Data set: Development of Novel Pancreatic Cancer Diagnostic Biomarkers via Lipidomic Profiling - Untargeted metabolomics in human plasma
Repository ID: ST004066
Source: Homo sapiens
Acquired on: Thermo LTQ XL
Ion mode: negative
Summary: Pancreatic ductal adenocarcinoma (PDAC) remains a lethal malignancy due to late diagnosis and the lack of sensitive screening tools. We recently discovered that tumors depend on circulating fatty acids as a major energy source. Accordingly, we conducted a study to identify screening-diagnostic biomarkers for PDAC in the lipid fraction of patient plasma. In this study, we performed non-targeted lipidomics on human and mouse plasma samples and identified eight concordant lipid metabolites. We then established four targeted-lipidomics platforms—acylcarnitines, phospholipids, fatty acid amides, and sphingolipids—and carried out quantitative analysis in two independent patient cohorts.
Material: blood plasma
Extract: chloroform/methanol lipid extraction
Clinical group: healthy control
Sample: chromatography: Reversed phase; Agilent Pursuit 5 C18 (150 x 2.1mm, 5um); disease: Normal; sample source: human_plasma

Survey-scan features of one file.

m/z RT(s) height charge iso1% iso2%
327.3 894 2.6e4 - - -
243.2 896 4.9e4 - - -
243.2 915 4.3e4 - - -
187.1 915 5.3e4 - - -
138.0 915 2.9e4 - - -
169.0 917 3.6e4 - - -
313.3 917 3.3e4 - - -
316.9 921 3.4e4 - - -
243.2 933 4.2e4 - - -
243.2 939 4.2e4 - - -
243.2 957 4.3e4 - - -
243.2 978 4.2e4 - - -
316.9 980 2.9e4 - - -
243.2 981 4.3e4 - - -
313.3 987 2.7e4 - - -
119.9 1016 7.8e4 - - -
139.0 1016 4.2e4 - - -
62.0 1021 2.7e4 - - -
121.9 1021 2.7e4 - - -
147.0 1025 1.5e5 - - -
92.9 1033 3.4e4 - - -
170.9 1038 1.1e5 - - -
213.0 1038 5.0e4 - - -
238.9 1041 1.5e5 - - -
249.0 1043 2.6e5 - - -
316.9 1043 1.1e5 - - -
306.9 1043 7.9e4 - - -
362.9 1043 6.4e4 - - -
295.0 1044 1.0e5 - - -
310.9 1044 1.0e5 - - -
227.0 1045 2.3e5 - - -
284.9 1045 5.1e4 - - -
218.9 1046 5.0e4 - - -
159.0 1049 5.3e5 - - -
288.9 1049 1.9e5 - - -
148.9 1049 1.9e5 - - -
216.9 1049 1.3e5 - - -
304.9 1049 1.1e5 - - -
278.9 1049 9.8e4 - - -
166.9 1049 9.1e4 - - -
150.9 1049 8.4e4 - - -
191.9 1049 7.9e4 - - -
161.0 1049 7.4e4 - - -
170.9 1049 7.9e4 - - -
300.9 1051 5.8e4 - - -
170.9 1056 8.8e4 - - -
154.9 1059 5.0e4 - - -
191.9 1063 5.1e4 - - -
119.9 1066 1.6e5 - - -
94.9 1066 1.0e5 - - -
92.9 1066 9.4e4 - - -
147.0 1067 1.4e5 - - -
91.0 1084 1.1e6 - - -
92.9 1107 5.1e4 - - -
91.0 1113 7.8e5 - - -
316.9 1113 6.8e4 - - -
166.9 1119 6.1e4 - - -
91.0 1132 7.3e5 - - -
147.0 1148 7.0e4 - - -
132.9 1152 6.6e4 - - -
91.0 1166 2.1e6 - - -
141.0 1166 3.2e5 - - -
